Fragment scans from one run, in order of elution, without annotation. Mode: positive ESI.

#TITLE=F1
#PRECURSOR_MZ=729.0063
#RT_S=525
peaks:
79.0687:37
108.0866:100
115.0724:81
116.0688:38
117.0548:40
117.0916:90
158.9603:52
256.1219:33
306.2746:34
391.2666:46
447.2952:47
505.3368:50
595.3557:37
668.8054:39
673.4458:46
682.4625:35
687.4446:35
709.4875:39
//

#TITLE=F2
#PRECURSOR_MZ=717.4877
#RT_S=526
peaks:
117.0905:64
157.1259:53
175.1312:44
197.1176:66
233.1714:58
291.1799:50
301.1661:44
331.1691:60
385.2275:43
389.2289:48
389.2598:44
390.2168:43
447.2593:100
505.2952:41
563.3529:69
658.7625:50
679.4250:66
680.4261:44
//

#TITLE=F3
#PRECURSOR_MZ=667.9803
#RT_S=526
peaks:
99.0833:50
103.0387:44
117.0920:75
175.1331:89
331.2107:46
371.2395:43
389.2490:100
403.2330:42
447.2540:43
447.2940:65
505.3326:81
563.3509:51
563.3832:46
585.3715:48
621.4146:53
664.4265:89
664.7589:71
665.1021:57
//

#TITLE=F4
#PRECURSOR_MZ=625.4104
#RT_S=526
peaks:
393.9716:3
455.9880:4
475.9942:5
477.9906:7
540.0083:14
558.0176:3
622.0309:100
623.0342:34
625.4045:5
//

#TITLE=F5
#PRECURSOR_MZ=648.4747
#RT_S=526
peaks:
103.0405:57
115.0769:100
117.0908:76
137.1082:52
144.0624:53
191.0925:69
219.0103:54
231.1464:54
313.2010:54
361.2117:64
371.2373:66
417.2420:53
447.2972:55
448.2666:59
463.2662:56
503.2870:53
522.2990:53
535.3030:76
//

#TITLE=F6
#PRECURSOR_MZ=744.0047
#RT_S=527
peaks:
108.0866:11
115.0748:6
117.0910:11
175.1364:5
201.1240:4
371.2365:5
375.2066:5
389.2497:5
477.3080:4
478.3175:5
505.3274:4
564.3916:4
688.1063:4
711.5043:4
740.4338:5
741.4771:4
742.4620:6
744.0043:100
//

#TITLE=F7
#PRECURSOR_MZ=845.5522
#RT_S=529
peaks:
108.0848:5
117.0921:9
133.0851:4
137.1068:5
157.1042:4
175.1336:11
233.1777:4
293.1604:4
313.1985:4
333.1526:5
389.2467:6
447.2867:5
449.2364:5
681.4070:5
739.4419:9
752.4734:4
797.5039:4
845.5527:100
//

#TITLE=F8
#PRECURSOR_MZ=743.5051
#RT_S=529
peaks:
88.9784:4
115.0731:4
117.0903:6
133.0881:5
159.1404:5
263.1793:5
311.1047:4
389.2497:4
393.2098:5
419.2648:4
447.2989:5
477.3174:4
503.3236:4
651.4402:5
681.4353:4
697.4224:5
739.9910:4
743.5029:100
//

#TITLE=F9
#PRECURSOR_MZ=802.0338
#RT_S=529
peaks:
103.0386:3
108.0847:7
115.0744:7
117.0919:6
137.1044:4
157.1217:6
175.1331:6
233.1740:7
291.2187:4
331.2192:3
332.2141:3
361.1833:7
447.2961:3
477.2669:3
709.4417:3
767.4843:5
772.5272:4
802.0308:100
//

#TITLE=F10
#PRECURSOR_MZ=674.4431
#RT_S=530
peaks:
117.0911:27
133.0856:23
157.1205:11
158.9649:11
175.1319:20
177.1128:14
349.1856:10
393.2097:11
419.2586:15
493.2927:10
614.7514:10
615.0863:10
615.4217:10
639.3890:9
658.4043:11
670.9583:15
671.4572:18
674.4395:100
//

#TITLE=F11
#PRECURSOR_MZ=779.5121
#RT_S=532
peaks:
87.0431:3
103.0389:4
108.0848:4
117.0882:4
157.1146:2
175.1311:3
233.1755:2
313.1968:2
389.2476:3
433.2426:4
447.2918:4
491.2827:2
505.3279:2
563.3747:2
665.4036:3
723.4512:2
750.4993:3
779.5090:100
//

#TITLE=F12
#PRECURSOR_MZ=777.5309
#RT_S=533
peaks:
108.0834:59
115.0744:100
117.0902:78
157.0986:53
175.1328:85
186.1196:54
215.1433:46
233.1717:68
331.2127:54
375.1920:76
389.2497:68
433.2282:47
447.2875:60
492.3119:45
563.3649:40
607.3710:38
666.4073:44
750.5120:40
//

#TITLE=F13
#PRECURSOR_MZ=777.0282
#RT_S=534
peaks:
103.0368:50
117.0905:83
162.0869:33
175.1326:73
186.1240:38
233.1742:59
284.8112:33
375.2021:39
389.2500:100
433.2378:47
434.2517:31
447.2851:47
503.3113:49
549.3138:41
665.4025:64
679.4554:34
723.4396:34
750.5059:41
//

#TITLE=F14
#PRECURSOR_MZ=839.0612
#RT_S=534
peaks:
99.0792:7
103.0413:6
115.0782:9
117.0902:11
133.0836:10
151.0887:9
175.1309:6
331.2027:5
447.2910:7
467.2994:7
496.3335:8
505.3371:6
551.3328:5
563.3685:8
621.4075:9
738.4965:5
837.5253:34
839.0568:100
//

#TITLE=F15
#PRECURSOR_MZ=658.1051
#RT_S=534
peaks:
103.0353:41
115.0746:67
117.0896:81
157.1271:43
175.1315:49
233.1752:45
331.2032:44
337.1832:39
389.2504:65
433.2714:38
447.2942:100
484.2931:47
521.2834:36
525.2725:39
539.2871:35
583.3250:43
621.4205:75
655.3873:63
//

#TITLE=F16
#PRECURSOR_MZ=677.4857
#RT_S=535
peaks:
101.0938:30
108.0830:38
115.0718:100
117.0896:100
157.1203:38
175.1307:70
191.1219:32
194.1487:29
197.1127:36
315.1370:25
363.1501:27
619.7362:26
620.0746:32
623.3635:24
639.3773:24
674.0912:38
674.4293:43
674.7731:44
//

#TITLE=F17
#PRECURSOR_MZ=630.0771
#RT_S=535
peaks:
87.0421:21
108.0834:16
115.0735:16
133.0839:23
175.1289:16
331.1003:50
332.1005:17
343.0970:18
349.1790:15
371.2401:16
389.2481:35
407.1861:23
483.2902:18
495.2692:16
505.3291:24
563.3245:14
627.3782:17
630.0707:100
//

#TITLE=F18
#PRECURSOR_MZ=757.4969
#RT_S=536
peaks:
87.0431:3
117.0557:3
117.0889:6
175.1325:4
186.1266:3
204.1521:3
313.1949:3
389.2416:5
447.2636:3
505.3246:5
561.3117:3
563.3366:3
697.4532:3
728.9965:5
729.9887:3
737.4990:4
755.4346:4
757.4901:100
//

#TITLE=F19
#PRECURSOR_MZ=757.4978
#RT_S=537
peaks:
81.0299:4
99.0786:3
115.0742:3
117.0898:10
133.0854:4
157.1258:3
175.1290:5
233.1749:4
389.2485:7
447.2502:5
447.2910:3
505.3391:5
621.3835:5
728.4951:4
728.9924:4
737.4683:4
755.4438:3
757.4941:100
//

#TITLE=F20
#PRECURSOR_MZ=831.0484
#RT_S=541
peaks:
87.0448:4
99.0802:4
108.0854:5
115.0748:5
117.0893:11
157.1045:4
157.1214:5
175.1353:8
361.1823:4
390.2592:4
447.2932:6
505.3371:4
535.3059:3
554.8646:4
593.3487:4
651.3911:4
768.4976:4
831.0453:100
//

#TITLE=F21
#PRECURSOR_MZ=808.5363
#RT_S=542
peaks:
103.0389:5
108.0845:3
115.0750:5
117.0905:7
157.0988:3
157.1203:7
175.1331:6
186.1237:6
233.1738:4
273.1830:3
433.2401:4
447.2934:4
505.3314:3
563.3737:3
665.4089:3
723.4514:4
781.4910:4
808.5320:100
//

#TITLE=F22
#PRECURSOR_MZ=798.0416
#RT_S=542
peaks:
103.0378:58
115.0761:50
117.0901:84
157.1222:49
161.0836:42
175.1325:72
389.2506:50
433.2409:60
491.2832:79
492.2831:43
549.3181:73
665.4042:60
666.4131:48
723.4434:66
781.4944:75
794.5316:52
795.0350:100
795.5281:72
//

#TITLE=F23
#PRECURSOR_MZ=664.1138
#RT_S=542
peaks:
87.0438:41
103.0387:45
115.0746:65
117.0906:100
133.0850:66
144.0760:40
151.0631:42
175.1344:68
177.1113:57
233.1729:41
319.1716:42
331.2091:54
389.2436:37
391.2290:36
451.2216:48
493.2937:45
556.3491:44
585.8442:36
//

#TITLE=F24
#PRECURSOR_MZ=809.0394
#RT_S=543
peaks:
101.0952:3
103.0415:3
108.0862:3
117.0906:7
157.1024:4
157.1239:5
175.1353:7
233.1758:7
375.1973:3
389.2506:3
433.2405:4
491.2863:3
607.3596:5
609.3697:3
665.4091:3
779.5222:4
781.4957:3
809.0371:100
//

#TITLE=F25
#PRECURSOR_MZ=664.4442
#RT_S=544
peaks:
115.0756:55
117.0919:100
175.1339:52
177.1122:46
313.1975:39
331.2131:38
363.2041:37
371.2306:38
389.2465:39
403.2460:43
437.2258:36
447.2877:35
469.2664:36
495.2787:40
567.3408:36
593.3806:43
607.3665:40
662.4230:35
//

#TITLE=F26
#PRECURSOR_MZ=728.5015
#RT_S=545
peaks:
87.0445:5
99.0814:3
115.0748:6
117.0918:11
133.0897:4
157.1234:2
175.1357:6
186.1264:3
233.1749:8
389.2506:4
447.2935:3
461.2715:3
505.3391:4
563.3773:3
621.4222:4
673.1216:3
679.4724:3
728.4990:100
//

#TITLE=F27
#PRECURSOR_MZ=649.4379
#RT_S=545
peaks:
89.0586:41
115.0749:100
117.0921:60
144.0824:33
157.1235:47
177.1123:49
291.2170:30
313.1953:33
349.1769:39
389.2499:44
391.2331:37
407.1861:33
410.2550:34
424.2705:29
447.2964:57
504.3214:35
505.3370:40
534.3245:40
//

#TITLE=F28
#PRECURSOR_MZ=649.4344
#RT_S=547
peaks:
99.0796:72
108.0871:96
117.0916:100
133.0881:65
157.1210:65
177.1160:56
197.1180:80
233.1758:74
255.1573:54
388.7373:61
389.2498:56
437.2314:68
447.2842:58
495.2705:58
505.3350:66
563.3752:59
621.4217:57
647.4260:56
//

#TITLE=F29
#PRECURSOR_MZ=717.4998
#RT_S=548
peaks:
99.0797:27
117.0901:84
157.1217:31
175.1305:52
186.1214:29
233.1720:35
255.1550:26
313.1959:47
331.2058:35
371.2364:26
389.2473:100
447.2892:83
505.3282:79
563.3702:48
564.3752:27
621.4117:52
622.4130:30
679.4564:33
//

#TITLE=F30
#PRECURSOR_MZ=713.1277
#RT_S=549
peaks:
108.0849:7
115.0740:14
117.0894:16
133.0867:21
157.1230:7
175.1321:12
177.1118:9
305.1518:9
333.1820:8
349.1776:7
389.2388:9
447.2933:9
460.2876:7
534.3245:7
553.3116:9
653.4290:9
711.4206:10
713.1248:100
//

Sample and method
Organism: Mus musculus
MS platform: maXis
Treatment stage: Post-treatment
Time: day after treatment: d12
Treatment: drinking water only (control)
Method: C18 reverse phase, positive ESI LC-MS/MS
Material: feces
Keywords: Metabolomics
